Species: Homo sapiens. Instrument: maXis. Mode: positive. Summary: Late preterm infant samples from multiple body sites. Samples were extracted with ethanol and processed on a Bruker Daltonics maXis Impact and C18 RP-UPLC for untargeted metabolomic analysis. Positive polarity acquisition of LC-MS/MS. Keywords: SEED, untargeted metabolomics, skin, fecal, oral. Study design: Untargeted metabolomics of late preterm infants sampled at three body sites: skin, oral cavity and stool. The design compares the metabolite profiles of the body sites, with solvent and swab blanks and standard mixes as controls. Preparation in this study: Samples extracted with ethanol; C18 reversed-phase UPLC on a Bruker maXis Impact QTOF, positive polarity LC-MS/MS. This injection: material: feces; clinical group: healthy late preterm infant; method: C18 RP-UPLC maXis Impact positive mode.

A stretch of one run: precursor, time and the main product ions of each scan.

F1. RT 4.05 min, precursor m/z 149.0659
BEGIN PEAKS
77.0427 / 2527
95.0528 / 3303
105.0396 / 9999
106.0490 / 695
149.0655 / 1061
END PEAKS

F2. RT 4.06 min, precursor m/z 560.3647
BEGIN PEAKS
73.0328 / 729
80.0587 / 1251
89.0641 / 3352
102.0719 / 1752
124.0841 / 1258
133.0922 / 6440
149.0648 / 701
153.0991 / 593
155.1064 / 958
167.1169 / 801
177.1209 / 1672
207.1437 / 600
233.0873 / 2837
247.0966 / 657
249.1564 / 1559
261.1175 / 751
267.0665 / 793
335.1964 / 686
337.1191 / 9999
338.1207 / 1559
347.1997 / 1022
349.1492 / 579
349.1777 / 1730
349.2126 / 2223
351.1917 / 2080
351.2242 / 786
557.3026 / 743
558.3670 / 629
END PEAKS

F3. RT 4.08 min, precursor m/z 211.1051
BEGIN PEAKS
77.0426 / 609
95.0532 / 1042
105.0384 / 9999
106.0417 / 563
149.0659 / 4719
END PEAKS

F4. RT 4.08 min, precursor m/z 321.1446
BEGIN PEAKS
105.0377 / 1418
105.0739 / 479
123.0466 / 651
125.1012 / 497
149.0660 / 497
149.1059 / 540
153.0968 / 583
163.0817 / 479
167.1146 / 559
197.0220 / 865
217.0886 / 853
245.1266 / 755
263.0989 / 473
305.1534 / 503
306.2176 / 909
321.1451 / 9999
END PEAKS

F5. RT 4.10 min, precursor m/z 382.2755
BEGIN PEAKS
262.2296 / 753
290.2236 / 6982
291.2273 / 1258
308.2340 / 1529
309.2358 / 289
364.2595 / 286
382.2752 / 9999
END PEAKS

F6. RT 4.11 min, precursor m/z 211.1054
BEGIN PEAKS
77.0427 / 659
95.0535 / 1113
105.0384 / 9999
106.0416 / 528
149.0658 / 4663
END PEAKS

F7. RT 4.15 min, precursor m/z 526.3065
BEGIN PEAKS
221.1295 / 450
227.1366 / 1045
249.1180 / 634
297.1768 / 435
299.1557 / 542
301.1140 / 622
301.1481 / 411
303.1354 / 901
319.1285 / 415
337.1213 / 419
382.3271 / 2820
383.3340 / 738
428.3347 / 9999
429.3409 / 3784
430.3441 / 582
446.3452 / 1671
447.3480 / 913
523.3187 / 1236
524.2454 / 435
524.3083 / 654
526.3040 / 4929
END PEAKS

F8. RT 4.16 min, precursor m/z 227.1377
BEGIN PEAKS
67.0589 / 1621
77.0430 / 973
79.0584 / 4206
81.0741 / 3532
91.0583 / 5512
93.0742 / 6596
95.0532 / 2768
95.0898 / 8900
97.0696 / 1180
105.0465 / 2988
105.0750 / 3235
107.0535 / 4199
107.0900 / 6430
111.0490 / 922
117.0753 / 3635
119.0918 / 2431
121.0702 / 2483
121.1063 / 1907
129.0774 / 989
130.0823 / 1315
131.0908 / 1005
135.0883 / 1120
135.1228 / 9999
145.1078 / 9057
149.0666 / 3864
163.1186 / 8280
181.1329 / 969
227.1367 / 1283
END PEAKS

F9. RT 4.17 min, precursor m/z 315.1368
BEGIN PEAKS
105.0385 / 3911
107.0541 / 1924
133.0703 / 1256
149.0662 / 9999
150.0696 / 806
211.0847 / 858
END PEAKS

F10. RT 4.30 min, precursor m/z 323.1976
BEGIN PEAKS
81.0732 / 442
135.0865 / 554
138.0598 / 1701
139.0674 / 566
149.1022 / 541
166.1301 / 505
194.1246 / 842
195.1329 / 1087
278.2241 / 1163
305.2371 / 528
306.2198 / 9999
307.2221 / 1814
321.1809 / 1393
323.1957 / 2179
END PEAKS

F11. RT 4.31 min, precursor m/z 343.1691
BEGIN PEAKS
95.0537 / 442
97.0697 / 629
105.0386 / 9994
106.0423 / 911
107.0900 / 915
119.0885 / 639
121.1078 / 496
123.0508 / 408
123.0849 / 1628
125.1018 / 881
131.0902 / 578
135.0845 / 836
137.1033 / 792
141.0957 / 1003
147.0850 / 401
147.1212 / 473
149.1027 / 435
151.1192 / 935
155.1122 / 626
159.1245 / 425
163.0824 / 9999
163.1178 / 462
164.0851 / 1261
171.1216 / 605
177.1006 / 408
183.1105 / 721
207.1127 / 425
247.0953 / 510
END PEAKS

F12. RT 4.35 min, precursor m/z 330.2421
BEGIN PEAKS
105.0385 / 2374
125.0644 / 1517
127.1152 / 578
149.0660 / 9999
149.1014 / 432
150.0695 / 831
163.1186 / 763
181.1301 / 535
191.1143 / 568
209.1259 / 3564
END PEAKS

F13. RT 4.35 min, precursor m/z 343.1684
BEGIN PEAKS
95.0528 / 603
95.0900 / 477
99.0856 / 553
105.0378 / 8935
106.0392 / 768
107.0899 / 912
109.1063 / 421
111.0869 / 456
119.0903 / 704
123.0861 / 1072
125.1006 / 671
127.1161 / 727
131.0906 / 668
133.1080 / 691
135.0867 / 586
135.1220 / 757
137.1008 / 465
139.0840 / 459
149.0641 / 948
149.1017 / 1154
155.1121 / 568
163.0826 / 9999
164.0864 / 792
165.0961 / 503
167.1148 / 559
189.1344 / 536
211.1775 / 433
293.2220 / 456
END PEAKS

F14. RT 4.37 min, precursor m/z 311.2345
BEGIN PEAKS
81.0726 / 539
91.0587 / 608
93.0741 / 959
95.0902 / 535
99.0481 / 491
105.0378 / 3650
105.0733 / 593
107.0896 / 769
109.0708 / 608
110.0760 / 933
119.0913 / 735
121.1062 / 764
123.0847 / 1145
125.0644 / 942
125.1000 / 1389
127.1159 / 520
133.1059 / 644
137.1008 / 615
145.1065 / 579
147.1233 / 574
149.0655 / 9999
149.1034 / 1186
151.1183 / 767
156.0821 / 911
163.1162 / 791
209.1268 / 664
211.0826 / 857
309.2375 / 622
END PEAKS

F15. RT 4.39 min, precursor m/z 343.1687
BEGIN PEAKS
91.0582 / 483
93.0729 / 577
95.0913 / 619
105.0377 / 8979
106.0407 / 704
109.0695 / 716
109.1060 / 517
121.0696 / 595
121.1055 / 619
123.0846 / 632
125.1020 / 1000
127.1165 / 776
131.0905 / 776
135.0855 / 746
149.1028 / 1278
155.1119 / 629
163.0820 / 9999
164.0836 / 514
165.1369 / 432
END PEAKS

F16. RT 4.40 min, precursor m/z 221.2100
BEGIN PEAKS
70.0691 / 1070
81.0737 / 490
91.0602 / 465
94.0690 / 1312
105.0392 / 1113
105.0750 / 882
108.0864 / 508
120.0835 / 562
121.1088 / 465
131.0900 / 496
132.0877 / 1094
133.0937 / 1034
134.1012 / 2315
146.1026 / 1584
147.1104 / 2793
148.1175 / 4267
150.1330 / 1493
152.1487 / 2315
161.1021 / 465
176.1502 / 659
197.0257 / 496
204.1517 / 490
204.1823 / 9999
205.1847 / 1566
215.0295 / 901
END PEAKS

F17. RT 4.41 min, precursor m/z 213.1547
BEGIN PEAKS
77.0420 / 628
95.0531 / 1628
105.0388 / 9999
106.0412 / 980
149.0658 / 4592
150.0692 / 652
END PEAKS

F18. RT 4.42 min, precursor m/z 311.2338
BEGIN PEAKS
83.0523 / 409
95.0894 / 737
97.1059 / 518
105.0377 / 4934
105.0747 / 437
107.0889 / 578
109.0708 / 406
111.0862 / 606
119.0910 / 554
121.1068 / 420
123.0840 / 906
125.0653 / 413
125.1007 / 1114
133.1055 / 734
135.0864 / 486
135.1208 / 564
145.1070 / 427
147.1219 / 427
149.0660 / 9999
149.1030 / 818
153.0981 / 659
163.1180 / 522
165.0960 / 434
195.0986 / 635
209.1268 / 649
211.0846 / 434
215.0333 / 444
309.2313 / 479
END PEAKS

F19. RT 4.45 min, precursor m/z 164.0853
BEGIN PEAKS
77.0428 / 2351
95.0530 / 3232
105.0393 / 9999
106.0431 / 652
END PEAKS

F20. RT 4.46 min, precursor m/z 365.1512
BEGIN PEAKS
91.0585 / 1338
105.0369 / 3125
105.0739 / 855
107.0939 / 987
123.0876 / 1217
125.0631 / 899
131.0889 / 1184
135.0840 / 833
146.1005 / 866
147.0870 / 1151
149.0677 / 1908
163.0843 / 1360
165.0980 / 1864
179.0076 / 2500
197.0187 / 3486
214.9795 / 877
215.0304 / 6313
223.1485 / 965
258.1125 / 921
259.1449 / 1688
283.0977 / 921
307.2019 / 899
349.2206 / 899
363.1900 / 3081
363.2296 / 1600
365.1500 / 9999
END PEAKS

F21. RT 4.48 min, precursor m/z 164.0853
BEGIN PEAKS
77.0429 / 1435
95.0527 / 3098
105.0400 / 9999
106.0428 / 605
END PEAKS

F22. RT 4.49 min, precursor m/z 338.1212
BEGIN PEAKS
81.0730 / 2825
95.0897 / 2106
105.0391 / 4487
105.0735 / 3158
109.0688 / 2216
109.1063 / 4322
123.0848 / 2216
147.0888 / 2742
149.0193 / 2133
151.0815 / 2660
160.9944 / 2300
163.1196 / 2133
167.0814 / 3158
177.0934 / 2133
185.1030 / 2133
197.0252 / 2327
209.1245 / 2106
215.0318 / 2993
269.1215 / 4046
287.1299 / 3602
291.2179 / 2520
335.1884 / 2742
336.1992 / 9999
338.1231 / 8505
END PEAKS

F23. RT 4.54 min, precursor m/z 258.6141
BEGIN PEAKS
95.0535 / 536
105.0382 / 9999
106.0414 / 976
160.9978 / 1261
163.0820 / 3142
179.0090 / 2729
197.0202 / 4711
198.0241 / 410
211.0370 / 517
215.0314 / 6860
216.0340 / 610
233.0420 / 488
END PEAKS

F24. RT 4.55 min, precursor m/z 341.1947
BEGIN PEAKS
95.0559 / 711
95.0871 / 451
105.0381 / 9999
106.0404 / 647
109.0683 / 613
109.1069 / 654
123.0873 / 515
125.0990 / 418
131.0080 / 1014
131.0902 / 428
147.0862 / 448
149.0173 / 1847
150.9903 / 1061
152.0664 / 515
163.0816 / 8188
164.0861 / 654
167.0297 / 1149
197.0227 / 559
209.0347 / 1610
213.1254 / 677
215.0342 / 994
229.0823 / 734
247.0946 / 1284
253.0242 / 957
258.1116 / 566
269.1164 / 451
271.1296 / 532
313.1089 / 613
END PEAKS

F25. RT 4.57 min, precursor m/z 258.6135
BEGIN PEAKS
77.0427 / 422
95.0532 / 473
105.0380 / 9999
106.0415 / 959
160.9981 / 1169
163.0819 / 3584
164.0849 / 474
179.0090 / 2270
197.0202 / 4411
211.0357 / 413
215.0311 / 6620
216.0346 / 614
END PEAKS

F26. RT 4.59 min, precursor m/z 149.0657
BEGIN PEAKS
77.0428 / 1875
95.0533 / 3501
105.0398 / 9999
106.0421 / 1346
149.0656 / 1105
END PEAKS

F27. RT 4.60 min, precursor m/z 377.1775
BEGIN PEAKS
105.0379 / 3520
149.0661 / 587
157.0582 / 552
160.9975 / 760
179.0082 / 2905
191.0677 / 1058
197.0207 / 4123
197.0914 / 1908
206.0937 / 476
209.0767 / 1368
215.0315 / 6923
216.0358 / 434
233.0433 / 472
255.0646 / 597
258.1122 / 9999
277.0868 / 429
295.0971 / 3078
313.1081 / 2780
314.1104 / 434
END PEAKS

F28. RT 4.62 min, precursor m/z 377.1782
BEGIN PEAKS
105.0381 / 2079
145.0764 / 825
160.9985 / 875
179.0092 / 2203
191.0673 / 984
197.0206 / 3752
197.0918 / 2391
206.0972 / 1196
209.0770 / 1266
215.0316 / 5991
216.0360 / 457
255.0649 / 443
258.1125 / 9999
259.1146 / 517
277.0870 / 814
295.0977 / 4589
296.1019 / 558
313.1091 / 2695
END PEAKS

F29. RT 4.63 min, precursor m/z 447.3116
BEGIN PEAKS
95.0897 / 164
97.1051 / 128
105.0375 / 454
109.1063 / 170
123.0856 / 345
125.1018 / 379
149.0650 / 172
153.0981 / 127
163.0821 / 1201
164.0845 / 202
171.1090 / 224
179.0087 / 154
187.1027 / 239
189.1189 / 257
197.0203 / 191
215.0323 / 188
227.1372 / 954
239.1392 / 398
243.1355 / 172
245.1470 / 397
258.1142 / 196
261.1204 / 258
313.1092 / 168
335.1902 / 145
413.2363 / 311
445.2559 / 377
445.2966 / 249
447.3123 / 9999
END PEAKS

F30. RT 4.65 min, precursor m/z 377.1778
BEGIN PEAKS
105.0377 / 2600
145.0763 / 989
154.0818 / 437
160.9975 / 1044
163.0822 / 568
179.0093 / 2602
191.0665 / 1157
197.0201 / 4135
197.0916 / 2156
206.0970 / 1463
209.0768 / 1367
215.0312 / 7226
216.0349 / 595
233.0415 / 473
255.0637 / 549
258.1123 / 9999
259.1152 / 438
277.0859 / 1129
295.0974 / 5493
296.1009 / 687
313.1084 / 3264
END PEAKS

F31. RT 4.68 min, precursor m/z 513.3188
BEGIN PEAKS
85.0318 / 1847
105.0371 / 2419
109.1061 / 929
119.0902 / 941
125.1018 / 1044
144.1096 / 990
163.0812 / 1472
191.1124 / 990
203.1874 / 845
209.1241 / 911
247.0950 / 1020
261.1204 / 3947
267.1638 / 947
275.1367 / 1050
275.1736 / 1568
277.0905 / 863
277.1203 / 881
277.2284 / 1412
279.1649 / 972
287.1294 / 1454
299.2528 / 857
333.2186 / 1581
351.1987 / 1648
369.2110 / 4345
387.2201 / 9999
388.2230 / 1568
511.2829 / 1056
513.3203 / 7143
END PEAKS

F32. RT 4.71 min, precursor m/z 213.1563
BEGIN PEAKS
67.0584 / 480
77.0430 / 845
79.0579 / 2505
81.0736 / 2832
91.0575 / 2248
93.0737 / 1813
95.0521 / 1422
95.0900 / 1373
105.0381 / 9999
105.0735 / 1009
106.0406 / 1009
107.0898 / 1864
117.0726 / 660
121.1043 / 547
131.0919 / 1117
133.1058 / 991
135.1231 / 837
149.0653 / 4973
150.0674 / 536
END PEAKS

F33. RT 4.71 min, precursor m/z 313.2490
BEGIN PEAKS
79.0576 / 455
81.0734 / 703
83.0892 / 597
91.0579 / 626
93.0738 / 794
95.0901 / 1091
105.0373 / 3549
105.0741 / 833
107.0896 / 776
109.0689 / 442
109.1049 / 1096
119.0901 / 657
121.1051 / 875
125.1015 / 447
133.1055 / 1136
135.1219 / 696
137.1013 / 430
147.1226 / 985
149.0652 / 9999
149.1384 / 900
150.0672 / 489
151.1179 / 677
155.1125 / 482
161.1393 / 431
165.1327 / 677
173.1247 / 820
277.2281 / 525
295.1441 / 511
END PEAKS

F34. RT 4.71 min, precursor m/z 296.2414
BEGIN PEAKS
67.0575 / 2220
79.0581 / 3838
81.0732 / 5214
83.0527 / 3027
83.0892 / 2514
91.0574 / 6987
93.0734 / 5170
95.0525 / 2729
95.0892 / 6659
97.0674 / 3054
97.1056 / 3254
105.0741 / 5649
107.0900 / 5336
109.0692 / 2734
109.1046 / 4528
119.0900 / 4670
121.1052 / 4414
125.1008 / 6367
133.1061 / 6454
135.1223 / 3027
137.1014 / 3088
147.1217 / 5883
151.1171 / 9999
161.1380 / 2790
163.1182 / 3840
165.1333 / 5634
179.1505 / 3000
277.2254 / 7338
END PEAKS

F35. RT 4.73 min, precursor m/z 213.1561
BEGIN PEAKS
67.0574 / 466
77.0410 / 726
79.0564 / 1067
81.0735 / 1533
91.0591 / 818
93.0728 / 585
95.0535 / 1664
95.0899 / 452
105.0383 / 9999
105.0743 / 418
106.0411 / 845
107.0888 / 882
131.0902 / 562
133.1065 / 553
149.0656 / 4492
150.0678 / 535
END PEAKS

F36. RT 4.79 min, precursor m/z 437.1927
BEGIN PEAKS
175.1172 / 682
235.1410 / 1070
377.1711 / 879
435.1783 / 9999
435.2515 / 495
435.2864 / 716
437.1885 / 801
END PEAKS

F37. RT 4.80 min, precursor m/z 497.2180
BEGIN PEAKS
117.0734 / 402
175.1179 / 537
259.1032 / 9999
260.1064 / 1208
261.1188 / 9340
262.1223 / 1182
317.1476 / 484
377.1712 / 948
437.1938 / 1533
497.2186 / 1312
END PEAKS

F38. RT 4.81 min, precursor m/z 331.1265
BEGIN PEAKS
97.0681 / 404
105.0375 / 2326
123.0865 / 516
141.0954 / 426
149.0646 / 9999
150.0678 / 1131
177.0939 / 486
215.0285 / 424
331.1263 / 1991
END PEAKS

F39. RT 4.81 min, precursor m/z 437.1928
BEGIN PEAKS
125.0995 / 547
133.1064 / 454
175.1180 / 943
227.1370 / 510
228.1399 / 698
235.1410 / 1902
245.1466 / 550
246.1499 / 597
377.1706 / 1775
435.1779 / 9999
435.2497 / 1244
435.2825 / 1120
437.1922 / 1019
END PEAKS

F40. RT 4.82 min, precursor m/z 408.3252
BEGIN PEAKS
100.0793 / 2180
105.0735 / 1014
119.0898 / 1255
133.1049 / 1076
135.1209 / 983
145.1061 / 1216
147.1221 / 1222
157.1051 / 1533
159.1226 / 2563
173.1382 / 1034
185.1388 / 2098
199.1553 / 4194
209.1391 / 2959
211.1544 / 1291
213.1711 / 3252
225.1729 / 992
227.1509 / 4287
227.1861 / 2057
241.2037 / 1672
243.1841 / 1493
293.2362 / 1006
295.2540 / 1143
319.2522 / 3322
320.2564 / 1185
337.2636 / 9706
338.2654 / 2180
354.2909 / 9999
355.2945 / 2284
END PEAKS

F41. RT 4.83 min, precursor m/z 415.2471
BEGIN PEAKS
79.0586 / 578
81.0730 / 755
83.0896 / 1792
97.1045 / 5185
105.0368 / 493
107.0898 / 2076
109.1047 / 446
125.1005 / 9999
126.1036 / 864
133.1063 / 523
135.0848 / 1189
143.1112 / 591
147.1212 / 418
149.0648 / 1723
153.0961 / 639
171.1074 / 2827
175.1188 / 462
189.1176 / 3139
209.1278 / 430
227.1360 / 3308
228.1403 / 421
245.1492 / 596
259.1008 / 507
261.1190 / 1573
415.2487 / 2981
END PEAKS

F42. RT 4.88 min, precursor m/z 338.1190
BEGIN PEAKS
105.0377 / 5058
109.0678 / 2560
119.0895 / 3125
131.0910 / 3037
135.0858 / 2828
147.1199 / 2797
165.1452 / 2441
179.1097 / 2589
212.9959 / 3125
215.0273 / 2441
245.0754 / 4523
259.1805 / 2441
263.0860 / 2797
301.1118 / 2322
336.2681 / 2410
338.1199 / 9999
END PEAKS

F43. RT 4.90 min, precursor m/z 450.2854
BEGIN PEAKS
83.0892 / 406
97.1048 / 1472
107.0893 / 814
125.1006 / 4043
171.1068 / 2353
189.1185 / 3940
227.1348 / 9999
228.1373 / 1246
245.0802 / 475
245.1465 / 5502
246.1487 / 784
301.1083 / 456
395.3068 / 619
397.2361 / 1477
398.2381 / 445
415.2468 / 2824
416.2513 / 471
447.2529 / 586
END PEAKS

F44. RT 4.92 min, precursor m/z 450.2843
BEGIN PEAKS
83.0891 / 638
97.0680 / 615
97.1043 / 1250
107.0894 / 1006
109.1049 / 539
125.0991 / 4714
135.0846 / 694
145.1047 / 843
153.0946 / 702
163.0823 / 573
171.1058 / 2275
189.1186 / 4477
227.1349 / 9999
228.1372 / 1076
241.1568 / 525
245.1462 / 6454
246.1488 / 936
263.0867 / 447
269.1963 / 489
377.3023 / 528
395.3072 / 1276
397.2350 / 1360
398.2433 / 452
413.3222 / 464
415.2477 / 3152
416.2531 / 688
447.2556 / 1666
448.2215 / 421
END PEAKS

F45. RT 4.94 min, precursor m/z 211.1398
BEGIN PEAKS
77.0419 / 651
81.0722 / 401
95.0523 / 1317
105.0372 / 9999
105.0731 / 584
106.0405 / 622
149.0644 / 4140
END PEAKS

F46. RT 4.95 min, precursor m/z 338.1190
BEGIN PEAKS
81.0736 / 2076
91.0568 / 1695
105.0367 / 3198
109.0682 / 1927
109.1051 / 1780
111.0851 / 1695
117.0728 / 1652
131.0860 / 2076
137.1025 / 1885
149.0616 / 2372
149.1012 / 2225
151.0807 / 1631
153.0971 / 1885
177.1337 / 2034
197.0195 / 3008
215.0313 / 2606
229.0828 / 2118
247.0878 / 3855
285.1087 / 4046
287.1213 / 2013
318.2161 / 1780
336.1988 / 3156
338.1155 / 9999
END PEAKS

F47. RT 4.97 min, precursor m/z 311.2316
BEGIN PEAKS
79.0578 / 1900
81.0727 / 2147
83.0884 / 1191
91.0577 / 1194
93.0734 / 1971
95.0532 / 1999
95.0879 / 1448
105.0376 / 5737
105.0743 / 1246
107.0891 / 1477
109.1047 / 2846
119.0889 / 1556
121.1042 / 1149
125.1002 / 1493
131.0905 / 1306
133.1047 / 1290
137.0997 / 1220
139.1162 / 1763
149.0643 / 9999
149.1006 / 1069
151.1165 / 2243
155.1116 / 1255
159.1223 / 1319
163.1172 / 1027
165.0950 / 1782
177.1337 / 1017
275.2083 / 1229
293.2207 / 2712
END PEAKS

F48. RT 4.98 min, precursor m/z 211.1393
BEGIN PEAKS
77.0419 / 555
81.0362 / 726
91.0578 / 516
95.0520 / 1621
105.0371 / 9999
105.0734 / 482
106.0394 / 518
149.0645 / 5615
END PEAKS

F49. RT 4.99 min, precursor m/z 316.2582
BEGIN PEAKS
85.0316 / 9999
86.0353 / 406
105.0367 / 4069
144.1062 / 1268
149.0644 / 9638
150.0680 / 1177
155.1477 / 633
257.1821 / 1084
316.2581 / 2478
END PEAKS

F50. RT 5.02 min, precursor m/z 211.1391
BEGIN PEAKS
77.0420 / 865
79.0580 / 516
81.0363 / 718
81.0734 / 524
83.0524 / 433
91.0568 / 950
95.0524 / 1566
105.0371 / 9999
105.0733 / 555
149.0646 / 4416
END PEAKS

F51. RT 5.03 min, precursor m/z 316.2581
BEGIN PEAKS
85.0317 / 2090
105.0368 / 3718
149.0643 / 9999
150.0678 / 1194
316.2575 / 605
END PEAKS
